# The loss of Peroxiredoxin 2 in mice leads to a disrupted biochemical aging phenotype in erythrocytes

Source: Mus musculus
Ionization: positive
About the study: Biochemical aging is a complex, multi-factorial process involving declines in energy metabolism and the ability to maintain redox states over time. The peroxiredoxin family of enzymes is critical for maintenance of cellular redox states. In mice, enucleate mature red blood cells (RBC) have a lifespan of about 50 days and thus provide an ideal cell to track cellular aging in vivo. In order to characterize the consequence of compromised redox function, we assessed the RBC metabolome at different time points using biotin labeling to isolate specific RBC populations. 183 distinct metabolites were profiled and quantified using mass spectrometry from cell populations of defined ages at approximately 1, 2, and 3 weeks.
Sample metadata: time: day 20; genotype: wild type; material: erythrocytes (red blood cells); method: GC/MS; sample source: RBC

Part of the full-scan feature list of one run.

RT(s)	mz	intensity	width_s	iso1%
804	192.2	7.8e4	1	-
804	78.2	6.1e4	1	-
805	280.5	8.6e4	1	-
805	146.0	7.7e4	1	-
805	283.2	6.9e4	5	-
805	76.1	6.6e4	1	-
806	325.0	6.9e4	1	-
806	193.0	1.0e5	1	-
806	96.3	8.0e4	1	-
806	300.1	6.1e4	2	-
807	72.4	1.3e5	1	-
807	205.4	7.5e4	1	-
807	149.2	7.3e4	1	-
807	327.2	6.9e4	2	-
807	128.4	6.1e4	1	-
808	119.2	6.0e4	1	-
808	206.0	1.3e5	1	-
808	342.1	7.6e4	2	-
808	145.1	6.4e4	2	-
809	191.2	1.1e5	2	-
809	190.9	1.1e5	3	-
809	69.0	8.2e4	3	-
809	146.3	7.9e4	6	-
809	299.9	5.9e4	2	-
810	267.0	1.1e5	1	-
810	71.0	6.2e4	2	-
810	72.3	1.6e5	2	-
810	283.2	8.7e4	3	-
810	355.2	6.2e4	1	-
811	282.2	8.8e4	3	-
811	78.1	6.1e4	1	-
811	76.4	6.2e4	1	-
811	205.1	6.2e4	3	-
811	93.4	5.9e4	1	-
811	119.0	6.0e4	2	-
812	325.2	6.4e4	1	-
812	133.0	1.2e5	4	-
812	267.1	8.1e4	1	-
813	95.7	9.4e4	1	-
813	116.8	6.7e4	2	-
813	177.1	6.0e4	3	-
814	282.2	9.2e4	2	-
814	265.1	6.4e4	5	-
815	429.2	7.1e4	1	-
815	93.1	8.8e4	1	-
815	221.2	1.2e5	3	-
815	281.6	9.9e4	1	-
815	205.3	7.6e4	3	-
815	77.1	9.2e4	1	-
815	298.9	8.1e4	3	-
816	354.9	1.0e5	1	-
816	96.1	1.0e5	2	-
816	209.1	1.4e5	3	-
817	203.3	5.9e4	1	-
818	91.2	6.9e4	1	-
818	355.2	6.3e4	3	-
818	299.1	1.4e5	4	23
818	117.1	8.0e4	4	-
818	265.2	8.3e4	2	-
818	204.9	6.2e4	2	-
819	132.7	8.0e4	2	-
820	96.1	1.4e5	1	-
820	282.1	9.7e4	4	-
820	129.2	8.2e4	1	-
820	93.2	8.1e4	1	-
820	102.9	5.9e4	1	-
820	206.2	1.6e5	2	-
821	133.1	1.5e5	4	-
821	74.1	9.7e4	1	-
821	341.0	1.4e5	4	-
821	342.1	7.6e4	2	-
821	249.1	7.2e4	1	29
822	315.2	8.3e4	1	30
822	377.3	6.9e4	1	-
822	192.1	6.3e4	3	-
822	72.2	1.1e5	4	-
822	326.9	6.2e4	4	-
823	132.6	1.0e5	1	-
823	205.7	6.3e4	2	-
823	205.3	6.8e4	4	-
823	221.1	8.7e4	1	-
824	283.2	7.4e4	4	-
824	131.1	5.9e4	1	-
824	327.1	6.8e4	3	-
824	95.2	6.4e4	2	-
825	206.4	2.2e5	2	-
825	267.0	7.0e4	4	-
825	429.2	6.2e4	2	-
825	148.9	7.6e4	1	-
825	191.1	1.4e5	2	-
825	57.1	6.8e4	2	-
825	81.1	6.4e4	1	-
826	311.4	8.1e4	2	-
826	210.1	6.1e4	2	-
826	221.3	1.0e5	2	-
826	283.1	9.1e4	2	-
827	355.0	8.5e4	1	-
827	325.0	8.2e4	3	-
828	76.1	6.2e4	2	-
829	267.2	7.5e4	2	-
829	209.9	6.6e4	2	-
829	299.1	1.2e5	5	-
829	192.8	1.1e5	2	22
829	93.0	6.2e4	3	-
830	191.1	1.4e5	2	-
830	205.5	6.7e4	1	-
830	146.0	7.3e4	3	-
831	55.1	8.8e4	5	-
831	219.2	7.1e4	1	-
831	77.1	8.0e4	1	-
831	355.4	6.4e4	2	-
832	149.1	2.4e5	1	17
832	57.1	1.1e5	1	-
832	148.1	9.1e4	2	-
832	167.1	8.0e4	1	-
832	85.1	6.5e4	1	-
832	72.4	2.0e5	8	-
832	283.2	9.3e4	4	-
832	71.1	8.8e4	1	-
833	132.8	1.2e5	2	-
833	206.2	1.2e5	4	-
833	132.2	6.1e4	2	-
833	70.1	6.1e4	2	-
833	119.0	6.5e4	3	-
833	221.0	6.8e4	3	-
834	129.2	8.8e4	2	-
834	265.3	8.4e4	2	-
834	221.2	1.6e5	2	-
834	355.2	8.9e4	1	-
834	327.1	7.5e4	1	-
834	146.5	1.1e5	2	-
834	190.8	8.6e4	2	-
834	131.1	6.4e4	2	-
835	71.0	7.4e4	1	-
835	299.2	1.4e5	4	-
835	429.2	9.6e4	4	-
835	192.1	6.2e4	2	-
835	119.0	6.9e4	3	-
836	129.0	8.6e4	1	-
836	325.0	6.6e4	2	-
836	204.4	9.1e4	2	-
836	190.3	8.7e4	2	-
836	327.1	7.8e4	1	-
837	133.1	1.6e5	2	-
837	129.2	6.6e4	1	-
837	77.1	6.9e4	4	-
838	354.9	6.0e4	2	-
838	148.1	7.2e4	3	-
839	135.1	6.6e4	2	-
839	280.7	1.8e5	2	-
839	116.6	6.0e4	1	-
840	148.3	7.3e4	4	-
840	429.2	6.9e4	3	-
840	249.0	6.2e4	2	-
841	149.1	7.5e4	1	-
841	146.5	1.0e5	3	-
841	265.2	6.9e4	4	-
841	204.7	1.0e5	1	-
841	96.1	1.5e5	3	-
841	74.7	1.0e5	2	-
842	210.2	6.0e4	2	-
843	282.2	1.4e5	2	-
844	206.2	1.7e5	2	-
844	340.4	7.3e4	1	-
844	204.0	6.6e4	2	-
844	299.2	1.3e5	13	-
844	69.1	7.7e4	2	-
844	295.1	9.8e4	1	27
844	192.2	7.7e4	3	-
845	55.3	6.0e4	2	-
845	117.1	7.8e4	3	-
846	190.3	8.4e4	3	-
846	249.2	7.3e4	1	-
846	148.2	9.0e4	3	-
847	299.4	9.8e4	3	-
847	94.8	8.4e4	1	-
847	129.1	6.7e4	3	-
848	280.6	1.3e5	6	-
848	149.1	7.4e4	9	-
848	354.6	5.9e4	2	-
848	148.1	1.1e5	1	-
848	69.1	7.0e4	4	-
848	59.1	6.7e4	10	-
849	206.4	2.5e5	3	-
849	72.4	1.5e5	4	-
849	355.2	9.6e4	6	-
849	265.3	6.4e4	2	-
849	206.1	2.3e5	2	-
849	342.1	9.8e4	4	-
850	176.2	7.4e4	2	-
850	205.1	1.1e5	4	-
850	134.7	8.7e4	2	-
850	55.1	8.7e4	2	-
850	57.1	8.5e4	2	-
850	145.2	6.9e4	1	-
850	325.1	1.1e5	2	-
850	131.0	9.1e4	1	-
850	66.1	6.8e4	2	-
851	193.2	8.9e4	2	-
851	221.2	1.2e5	5	-
